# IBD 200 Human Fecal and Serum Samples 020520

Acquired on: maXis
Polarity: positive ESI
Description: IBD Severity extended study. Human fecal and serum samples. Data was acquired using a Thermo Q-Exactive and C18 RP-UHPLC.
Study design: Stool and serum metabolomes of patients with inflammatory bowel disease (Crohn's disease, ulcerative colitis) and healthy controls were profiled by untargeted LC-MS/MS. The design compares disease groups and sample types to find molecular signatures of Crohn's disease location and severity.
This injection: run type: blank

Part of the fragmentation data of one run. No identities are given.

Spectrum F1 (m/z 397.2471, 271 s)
77.0021   65, 81.0694   35, 84.0800   32, 95.0592   28, 95.0871   37, 96.0884   23, 105.0685   26, 110.1043   24, 113.9621   26, 115.9571   23, 118.9998   27, 127.0963   33, 153.0021   36, 159.0052   26, 191.0998   25, 201.0647   25, 211.0973   27, 228.9902   36, 237.0772   33, 257.1462   26, 279.1154   26, 287.1444   26, 292.0972   27, 313.0765   23, 329.1167   30, 345.1581   37, 353.1929   28, 377.2047   89, 379.2204   121, 379.3104   298, 380.2171   36, 380.3129   75, 381.2285   48, 381.2823   24, 395.2172   999, 395.2904   24

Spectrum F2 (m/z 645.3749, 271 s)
86.0955   112, 89.0591   417, 117.0888   175, 133.0852   735, 144.0747   498, 166.0871   665, 177.1105   662, 188.1023   485, 199.1215   89, 210.1133   215, 221.1154   121, 221.1339   123, 232.1256   369, 235.7896   185, 243.1409   83, 254.1414   102, 265.1562   133, 298.1691   100, 305.1634   116, 307.1863   129, 321.2365   109, 331.1845   193, 333.1975   969, 334.2024   263, 335.2151   999, 336.2176   363, 337.2237   181, 347.1811   189, 349.1916   178, 351.2067   175, 384.1486   89, 642.3101   82, 642.6539   132, 642.9859   166, 643.3319   311

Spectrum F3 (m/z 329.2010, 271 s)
77.0044   75, 93.0671   21, 95.0483   54, 95.0842   20, 104.9826   46, 118.9974   168, 121.0124   999, 122.0118   90, 122.9913   35, 123.0100   35, 127.0733   23, 137.0069   647, 138.0072   89, 138.9876   41, 147.1155   20, 153.0014   276, 154.0004   40, 155.0178   117, 168.9837   20, 171.0114   139, 172.0147   22, 205.1048   27, 223.1203   20

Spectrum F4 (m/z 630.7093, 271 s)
73.0263   57, 86.0959   68, 89.0588   336, 117.0903   57, 124.0794   124, 131.0673   138, 133.0851   793, 144.0740   208, 146.0922   54, 155.0957   160, 166.0868   166, 168.1043   72, 177.1096   300, 188.1023   116, 210.1153   78, 221.1340   152, 232.1292   79, 243.1410   57, 254.1400   119, 291.1856   76, 305.1665   60, 319.2189   110, 321.2323   184, 333.2000   480, 334.2039   143, 335.2135   999, 336.2138   133, 337.2308   89, 347.1773   75, 349.1943   58, 353.2102   84, 357.1828   56, 359.1609   88, 371.1546   58, 469.1819   70, 629.0427   57

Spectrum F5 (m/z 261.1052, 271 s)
61.0104   160, 75.0240   192, 77.0047   158, 88.9890   182, 95.0813   140, 96.9844   261, 97.9930   353, 100.9354   538, 104.9821   196, 105.9905   360, 106.9984   318, 113.9886   200, 114.9509   999, 114.9957   289, 115.9506   182, 116.0038   539, 116.9656   446, 118.9462   343, 118.9964   934, 121.0118   155, 122.9935   210, 124.0010   631, 124.9991   169, 132.9608   748, 133.0116   136, 136.9560   140, 137.0067   948, 150.9722   438, 153.0002   356, 155.0163   228, 171.0098   189, 176.9316   134, 190.9505   163, 201.0598   127, 210.9758   156, 219.0714   170

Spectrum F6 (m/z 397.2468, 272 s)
69.0689   51, 107.0854   34, 109.0615   29, 109.1056   41, 114.9474   30, 115.9576   58, 122.9828   35, 123.1167   31, 135.1127   28, 137.0081   63, 153.0036   28, 162.0859   32, 171.0751   29, 185.0974   43, 188.1233   29, 205.0713   34, 205.1025   31, 219.0650   38, 225.0745   30, 237.0803   40, 287.1323   31, 293.1083   44, 337.2238   34, 349.1651   31, 351.1758   35, 355.1798   29, 377.2007   144, 378.2095   60, 379.2265   184, 379.3058   319, 380.2198   60, 380.3189   47, 381.2285   28, 381.3046   45, 395.2155   999, 395.3078   37

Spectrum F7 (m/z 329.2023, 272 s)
61.0107   30, 75.0254   36, 77.0050   44, 79.0537   27, 95.0492   49, 95.0851   35, 97.0628   21, 104.9814   61, 109.0652   23, 118.9982   123, 119.0853   21, 119.9962   31, 121.0123   999, 121.0998   26, 122.0117   116, 122.9930   39, 123.0066   42, 137.0066   710, 138.0078   95, 138.9850   45, 139.0043   54, 151.0721   28, 153.0017   322, 153.9998   39, 155.0167   151, 167.0374   26, 171.0118   188, 174.9545   22, 179.1046   20

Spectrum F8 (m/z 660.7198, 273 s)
86.0953   259, 87.0435   282, 89.0591   793, 102.0656   297, 120.0804   133, 124.0792   292, 133.0849   948, 144.0746   534, 146.0925   187, 155.0970   123, 166.0887   608, 168.1059   170, 177.1105   999, 183.1082   105, 188.1031   254, 199.1209   180, 210.1136   379, 221.1331   336, 232.1289   270, 243.1485   251, 265.1551   159, 276.1492   145, 305.1686   194, 309.1977   169, 319.2164   112, 333.2026   327, 335.2147   343, 337.2247   190, 349.1956   341, 350.1990   157, 351.2099   286, 359.1623   163, 383.2513   119, 613.3323   137, 657.3323   258, 658.3346   141

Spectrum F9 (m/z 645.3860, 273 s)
80.0514   72, 86.0953   83, 87.0462   67, 89.0594   340, 117.0900   65, 124.0798   238, 133.0834   923, 144.0735   148, 146.0929   95, 155.0971   126, 166.0862   111, 168.1026   117, 175.0969   75, 177.1100   361, 188.1019   267, 195.0918   73, 199.1155   71, 221.1368   215, 223.1352   84, 293.2127   78, 307.1831   68, 319.2205   71, 321.2350   92, 331.1908   80, 333.1987   657, 334.2055   104, 335.2162   999, 336.2184   114, 337.2241   76, 344.1722   69, 349.1949   139, 351.2111   151, 383.2499   124, 643.2824   77, 643.3274   69, 643.3726   73

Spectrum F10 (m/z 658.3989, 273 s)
89.0590   438, 102.0656   158, 133.0836   999, 134.0874   82, 144.0750   368, 155.0911   58, 166.0881   324, 175.0932   60, 177.1095   460, 188.1021   336, 199.1236   116, 210.1105   171, 221.1347   278, 232.1231   102, 239.1168   59, 254.1379   68, 276.1513   64, 287.1543   86, 333.1979   161, 335.2159   343, 337.2287   138, 347.1786   84, 349.1935   215, 350.1937   109, 351.2072   66, 381.2412   78, 383.2639   105, 437.2371   60, 537.2718   59, 551.2780   58, 619.3632   74, 637.3621   90, 642.3560   74, 655.3308   138, 656.2929   65, 656.3383   61

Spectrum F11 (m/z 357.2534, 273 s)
67.0554   92, 77.0055   999, 79.0008   103, 79.0545   254, 81.0697   155, 91.0537   132, 93.0702   206, 95.0140   73, 95.0846   155, 105.0692   112, 107.0867   79, 109.1016   71, 114.9525   86, 116.9677   77, 117.0374   126, 119.0850   90, 121.1012   229, 129.0369   171, 131.0504   77, 132.9621   78, 133.0311   85, 135.1167   148, 137.0090   177, 143.0539   205, 153.0017   92, 157.0669   134, 159.0477   135, 171.0455   77, 183.1171   80, 187.0769   91, 195.0845   87, 199.1153   71, 321.2227   164, 323.2353   124, 339.2301   141, 340.2336   71

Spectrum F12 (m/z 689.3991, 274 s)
89.0589   951, 133.0852   714, 144.0763   819, 166.0889   999, 168.1060   198, 177.1132   439, 188.1032   633, 210.1148   645, 221.1149   188, 232.1292   607, 236.1248   192, 254.1425   425, 265.1616   279, 276.1515   467, 327.1819   168, 329.1700   174, 333.1997   350, 335.2169   182, 343.1887   158, 349.1856   178, 351.2030   301, 353.2114   152, 381.1493   190, 381.2375   433, 382.2360   245, 383.2543   500, 393.2042   180, 395.2224   255, 397.2312   166, 552.5581   170, 680.2719   188, 685.8054   154, 686.6885   162, 687.0268   194, 687.7150   194, 687.7867   182
